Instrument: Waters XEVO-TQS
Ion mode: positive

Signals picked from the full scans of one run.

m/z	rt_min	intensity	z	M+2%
326.818	9.02	1.4e7	-	-
326.690	9.02	1.2e7	-	-
645.091	9.02	7.0e6	-	-
99.295	9.02	6.6e6	-	-
176.849	9.02	6.4e6	-	-
605.590	9.04	5.1e7	-	-
605.782	9.04	3.1e7	-	-
326.946	9.04	1.7e7	-	-
609.687	9.04	1.6e7	-	-
327.010	9.04	1.5e7	-	-
608.791	9.04	1.4e7	-	-
609.943	9.04	1.4e7	-	-
606.614	9.04	1.3e7	-	-
345.323	9.04	1.2e7	-	-
610.519	9.04	1.2e7	-	-
209.444	9.04	1.1e7	-	-
610.135	9.04	1.1e7	-	-
328.547	9.04	1.0e7	-	-
606.742	9.04	8.5e6	-	-
327.522	9.04	6.5e6	-	-
604.309	9.06	1.3e8	-	-
604.373	9.06	1.3e8	-	-
604.437	9.06	1.3e8	-	-
604.501	9.06	1.3e8	-	-
604.565	9.06	1.3e8	-	-
604.629	9.06	1.2e8	-	-
605.077	9.06	6.8e7	-	-
605.654	9.06	4.4e7	-	-
608.983	9.06	2.4e7	-	-
606.102	9.06	1.9e7	-	-
345.131	9.06	1.3e7	-	-
610.263	9.06	1.2e7	-	-
328.611	9.06	1.0e7	-	-
326.562	9.06	9.6e6	-	-
604.693	9.07	9.9e7	-	-
604.757	9.07	9.0e7	-	-
605.141	9.07	6.4e7	-	-
605.334	9.07	6.3e7	-	-
605.398	9.07	6.1e7	-	-
605.718	9.07	3.7e7	-	-
605.910	9.07	2.6e7	-	-
608.855	9.07	1.8e7	-	-
606.294	9.07	1.8e7	-	-
606.230	9.07	1.8e7	-	-
327.074	9.07	1.7e7	-	-
606.422	9.07	1.7e7	-	-
606.486	9.07	1.6e7	-	-
345.195	9.07	1.2e7	-	-
606.806	9.07	9.2e6	-	-
610.583	9.07	8.7e6	-	-
99.039	9.07	8.6e6	-	-
609.431	9.09	2.7e7	-	-
609.751	9.09	1.7e7	-	-
209.124	9.09	1.4e7	-	-
345.003	9.09	1.1e7	-	-
331.172	9.09	8.7e6	-	-
121.005	9.09	8.4e6	-	-
121.326	9.09	8.1e6	-	-
610.839	9.09	6.3e6	-	-
604.181	9.11	1.3e8	-	-
603.989	9.11	1.3e8	-	-
603.925	9.11	1.2e8	-	-
604.821	9.11	8.4e7	-	-
604.885	9.11	8.0e7	-	-
604.949	9.11	7.7e7	-	-
609.047	9.11	2.8e7	-	-
609.239	9.11	2.8e7	-	-
609.367	9.11	2.7e7	-	-
605.974	9.11	2.2e7	-	-
608.919	9.11	2.1e7	-	-
609.623	9.11	2.0e7	-	-
609.815	9.11	1.3e7	-	-
209.252	9.11	1.2e7	-	-
610.199	9.11	1.1e7	-	-
326.498	9.11	7.4e6	-	-
176.977	9.11	7.0e6	-	-
177.169	9.11	6.5e6	-	-
609.111	9.12	2.8e7	-	-
609.559	9.12	2.1e7	-	-
327.266	9.12	1.5e7	-	-
326.882	9.12	1.5e7	-	-
606.550	9.12	1.4e7	-	-
209.188	9.12	1.3e7	-	-
327.202	9.12	1.3e7	-	-
209.060	9.12	1.3e7	-	-
208.996	9.12	1.2e7	-	-
610.391	9.12	1.2e7	-	-
209.316	9.12	1.2e7	-	-
327.394	9.12	1.0e7	-	-
345.451	9.12	1.0e7	-	-
345.579	9.12	8.8e6	-	-
208.675	9.12	7.7e6	-	-
606.870	9.12	7.1e6	-	-
609.495	9.14	2.3e7	-	-
327.138	9.14	1.6e7	-	-
344.939	9.14	1.1e7	-	-
208.932	9.14	1.1e7	-	-
208.739	9.14	9.5e6	-	-
209.508	9.14	9.1e6	-	-
344.747	9.14	7.8e6	-	-
645.604	9.14	7.2e6	-	-
98.591	9.14	7.0e6	-	-
605.013	9.16	7.3e7	-	-
605.269	9.16	6.3e7	-	-
345.067	9.16	1.4e7	-	-
645.476	9.16	9.2e6	-	-
645.412	9.16	8.9e6	-	-
327.458	9.16	8.3e6	-	-
645.283	9.16	8.1e6	-	-
645.540	9.16	7.9e6	-	-
645.156	9.16	7.9e6	-	-
645.219	9.16	7.2e6	-	-
644.963	9.16	6.9e6	-	-
645.027	9.16	6.6e6	-	-
604.245	9.17	1.3e8	-	-
604.117	9.17	1.3e8	-	-
604.053	9.17	1.3e8	-	-
603.861	9.17	9.4e7	-	-
605.205	9.17	6.0e7	-	-
605.462	9.17	5.8e7	-	-
603.797	9.17	5.5e7	-	-
605.526	9.17	5.5e7	-	-
603.733	9.17	1.8e7	-	-
610.455	9.17	1.1e7	-	-
110.951	9.17	8.3e6	-	-
111.079	9.17	6.8e6	-	-
110.823	9.17	6.4e6	-	-
315.228	9.19	8.3e6	-	-
314.844	9.19	7.9e6	-	-
208.803	9.21	1.1e7	-	-
344.811	9.21	9.1e6	-	-
145.149	9.21	7.4e6	-	-
315.036	9.22	8.6e6	-	-
329.059	9.24	1.9e7	-	-
328.867	9.24	1.7e7	-	-
208.867	9.24	1.3e7	-	-
167.051	9.27	7.4e6	-	-
167.179	9.27	6.5e6	-	-
209.572	9.27	6.4e6	-	-
315.164	9.31	8.1e6	-	-
176.913	9.31	6.3e6	-	-
315.485	9.32	6.3e6	-	-
445.080	9.32	6.2e6	-	-
328.995	9.34	1.9e7	-	-
329.379	9.34	1.7e7	-	-
209.380	9.34	1.4e7	-	-
329.507	9.34	1.1e7	-	-
329.187	9.37	2.1e7	-	-
329.315	9.37	1.6e7	-	-
386.750	9.37	6.2e6	-	-
329.251	9.39	2.1e7	-	-
329.123	9.39	2.1e7	-	-
329.443	9.39	1.4e7	-	-
328.739	9.39	1.3e7	-	-
329.635	9.39	9.2e6	-	-
329.571	9.39	9.0e6	-	-
387.198	9.39	6.7e6	-	-
98.526	9.41	6.5e6	-	-
328.803	9.42	1.5e7	-	-
328.931	9.49	1.9e7	-	-
